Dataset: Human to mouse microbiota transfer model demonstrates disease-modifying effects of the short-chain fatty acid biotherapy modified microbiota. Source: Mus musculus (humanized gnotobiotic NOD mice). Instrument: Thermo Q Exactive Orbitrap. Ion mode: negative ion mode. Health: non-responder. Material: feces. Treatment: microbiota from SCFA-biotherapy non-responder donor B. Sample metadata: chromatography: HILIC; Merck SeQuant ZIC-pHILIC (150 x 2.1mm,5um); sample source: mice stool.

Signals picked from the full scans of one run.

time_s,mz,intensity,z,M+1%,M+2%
507,154.0621,4.5e5,-,-,-
507,178.0408,3.7e5,-,-,-
507,358.1209,3.5e5,-,-,-
508,399.1006,2.0e6,1,18,-
508,315.1673,1.4e6,1,17,-
508,281.1261,7.5e5,-,-,-
508,370.1138,3.8e5,-,-,-
508,354.1779,3.3e5,-,-,-
508,167.0460,2.6e5,-,-,-
508,258.0981,1.4e6,-,-,-
508,136.9912,5.7e5,-,-,-
508,103.0399,5.6e5,-,-,-
508,169.0141,4.8e5,-,-,-
508,563.1521,4.4e5,-,-,-
508,580.1374,3.6e5,-,-,-
508,252.0597,3.0e5,-,-,-
508,618.3098,2.9e5,-,-,-
508,239.0671,2.5e5,-,-,-
508,265.1191,2.4e5,-,-,-
509,216.0510,1.4e6,-,-,-
509,349.0900,4.0e5,-,-,-
509,183.0489,3.1e5,-,-,-
509,322.0708,2.7e5,-,-,-
510,283.0641,2.3e6,2,31,-
510,236.0926,9.7e5,-,-,-
510,248.0784,5.4e5,-,-,-
510,379.1722,4.2e5,-,-,-
510,343.1503,4.2e5,-,-,-
510,297.1091,3.0e5,-,-,-
510,116.9343,2.8e5,-,-,-
511,314.1373,4.4e5,-,-,-
511,349.1615,4.3e5,-,-,-
511,272.0598,3.3e5,-,-,-
511,306.1457,2.8e5,-,-,-
512,182.0458,2.6e6,-,-,-
512,385.1134,1.9e6,-,-,-
512,287.1253,4.8e5,-,-,-
512,303.1090,3.8e5,-,-,-
512,293.0666,2.9e5,-,-,-
513,357.0976,4.1e5,-,-,-
513,126.9528,3.3e5,-,-,-
513,383.0975,2.9e5,-,-,-
513,220.0729,2.7e5,-,-,-
513,432.1504,2.6e5,-,-,-
513,436.1818,2.6e5,-,-,-
514,190.0729,1.3e6,-,-,-
514,401.1084,1.2e6,1,21,-
514,212.0927,9.2e5,-,-,-
514,192.0665,7.3e5,-,-,-
514,299.1243,5.9e5,-,-,-
514,333.0285,5.5e5,-,-,-
514,414.0867,2.4e5,-,-,-
515,347.1124,1.1e6,-,-,-
515,114.0558,1.0e6,-,-,-
515,356.0923,5.7e5,-,-,-
515,129.0556,3.9e5,-,-,-
515,386.1160,3.8e5,-,-,-
515,719.3561,2.7e5,-,-,-
515,191.0827,2.5e5,-,-,-
515,217.0826,2.5e5,-,-,-
515,376.0703,2.4e5,-,-,-
516,206.9967,1.1e6,-,-,-
516,219.0063,2.9e5,-,-,-
517,403.1719,6.8e5,-,-,-
517,178.0509,5.2e5,-,-,-
517,219.1064,4.3e5,-,-,-
517,333.1086,3.5e5,-,-,-
517,367.1251,3.4e5,-,-,-
517,321.0282,2.9e5,-,-,-
517,398.1676,2.6e5,-,-,-
518,232.0541,1.3e6,1,21,-
518,317.1140,8.2e5,1,34,-
518,207.1025,5.9e5,-,-,-
518,180.0412,4.2e5,-,-,-
518,262.1191,4.1e5,-,-,-
518,111.0086,3.4e5,-,-,-
518,351.1553,3.3e5,-,-,-
518,290.0676,3.1e5,-,-,-
518,258.0705,3.1e5,-,-,-
518,331.1499,2.7e5,-,-,-
518,372.2694,2.5e5,-,-,-
518,392.1815,2.5e5,-,-,-
518,111.0199,1.6e6,-,-,-
518,156.0665,1.4e6,-,-,-
518,288.0563,4.7e5,-,-,-
518,375.1305,4.5e5,-,-,-
518,198.0406,4.2e5,-,-,-
518,395.1578,3.1e5,-,-,-
518,309.1456,2.6e5,-,-,-
518,278.0886,2.6e5,-,-,-
519,163.0400,1.5e6,-,-,-
519,345.1776,1.4e6,-,-,-
519,248.1036,1.2e6,-,-,-
519,221.0125,5.5e5,-,-,-
519,132.0665,5.2e5,-,-,-
519,306.1195,4.1e5,-,-,-
519,156.0301,3.9e5,-,-,-
519,308.1258,3.8e5,-,-,-
519,291.0715,2.6e5,-,-,-
520,165.0416,1.4e6,-,-,-
520,221.0931,1.3e6,-,-,-
520,164.0716,4.0e5,-,-,-
520,240.0988,3.5e5,-,-,-
520,162.0770,2.8e5,-,-,-
521,282.0560,6.5e5,-,-,-
521,227.0228,3.7e5,-,-,-
521,212.1038,3.3e5,-,-,-
521,348.1185,3.2e5,-,-,-
521,396.1009,2.6e5,-,-,-
521,134.0660,2.5e5,-,-,-
522,218.0666,1.3e6,-,-,-
522,414.1396,4.8e5,-,-,-
522,140.0351,4.3e5,-,-,-
522,219.0874,3.9e5,-,-,-
522,266.0895,3.1e5,-,-,-
522,238.1083,2.8e5,-,-,-
522,445.2299,2.4e5,-,-,-
522,198.0488,2.4e5,-,-,-
523,191.0018,8.0e5,-,-,-
523,238.0359,2.6e5,-,-,-
524,249.0615,3.5e5,-,-,-
524,195.1137,3.1e5,-,-,-
524,337.1403,3.0e5,-,-,-
524,307.1032,2.6e5,-,-,-
524,346.1806,2.5e5,-,-,-
525,134.0471,1.3e6,-,-,-
525,215.0671,1.1e6,-,-,-
525,218.0127,4.8e5,-,-,-
525,156.0775,4.8e5,-,-,-
525,204.0333,4.4e5,-,-,-
525,565.1189,3.7e5,-,-,-
525,278.0674,3.2e5,-,-,-
526,202.1083,2.1e6,-,-,-
526,213.0767,1.4e6,-,-,-
526,272.1137,5.1e5,-,-,-
526,986.4653,4.7e5,-,-,-
526,264.0874,3.4e5,-,-,-
526,236.0396,3.2e5,-,-,-
526,171.0775,3.0e5,-,-,-
526,359.1466,2.7e5,-,-,-
527,201.0403,2.2e6,-,-,-
527,298.0925,7.2e5,-,-,-
527,213.0404,4.8e5,-,-,-
527,161.0313,3.5e5,-,-,-
527,253.2171,2.5e5,-,-,-
528,175.0246,1.4e6,-,-,-
528,359.1709,1.1e6,-,-,-
528,181.0175,9.7e5,-,-,-
528,162.0559,7.0e5,-,-,-
528,179.0824,4.3e5,-,-,-
528,170.0821,3.4e5,-,-,-
528,335.1367,2.8e5,-,-,-
528,206.0478,2.4e6,-,-,-
528,182.0821,7.8e5,-,-,-
528,99.0449,7.5e5,-,-,-
528,985.4660,6.0e5,2,111,-
528,160.0402,3.6e5,-,-,-
528,328.0708,3.0e5,-,-,-
528,306.0940,2.9e5,-,-,-
528,313.1407,2.8e5,-,-,-
528,430.1823,2.5e5,-,-,-
529,87.0085,2.6e6,-,-,-
529,174.0771,1.4e6,-,-,-
529,188.0561,7.4e5,-,-,-
529,153.0390,3.7e5,-,-,-
529,547.2727,3.3e5,-,-,-
529,365.0887,2.9e5,-,-,-
529,348.1498,2.4e5,-,-,-
530,372.1888,9.5e5,-,-,-
530,340.1401,3.3e5,-,-,-
530,287.1252,3.2e5,-,-,-
530,217.0825,2.9e5,-,-,-
530,397.1616,2.7e5,-,-,-
531,168.0664,2.4e6,-,-,-
531,331.1025,2.1e6,1,15,-
531,160.0072,8.1e5,-,-,-
531,223.1087,8.0e5,-,-,-
531,202.0289,7.4e5,-,-,-
531,117.0556,7.1e5,-,-,-
531,251.1031,6.3e5,-,-,-
531,222.0439,6.1e5,-,-,-
531,205.0175,4.8e5,-,-,-
531,185.0566,4.7e5,-,-,-
531,222.0695,4.0e5,-,-,-
531,285.1091,3.4e5,-,-,-
531,986.9634,3.3e5,-,-,-
531,257.0782,3.0e5,-,-,-
531,260.0233,2.9e5,-,-,-
532,166.0598,1.5e6,-,-,-
532,347.1455,1.1e6,-,-,-
532,108.0453,8.9e5,-,-,-
532,219.0507,8.2e5,-,-,-
532,182.9966,4.2e5,-,-,-
532,236.0788,3.2e5,-,-,-
532,250.0384,2.7e5,-,-,-
532,220.0281,2.6e5,-,-,-
532,169.0981,2.4e5,-,-,-
533,180.0664,9.4e5,-,-,-
533,355.1495,5.2e5,-,-,-
533,304.0834,3.3e5,-,-,-
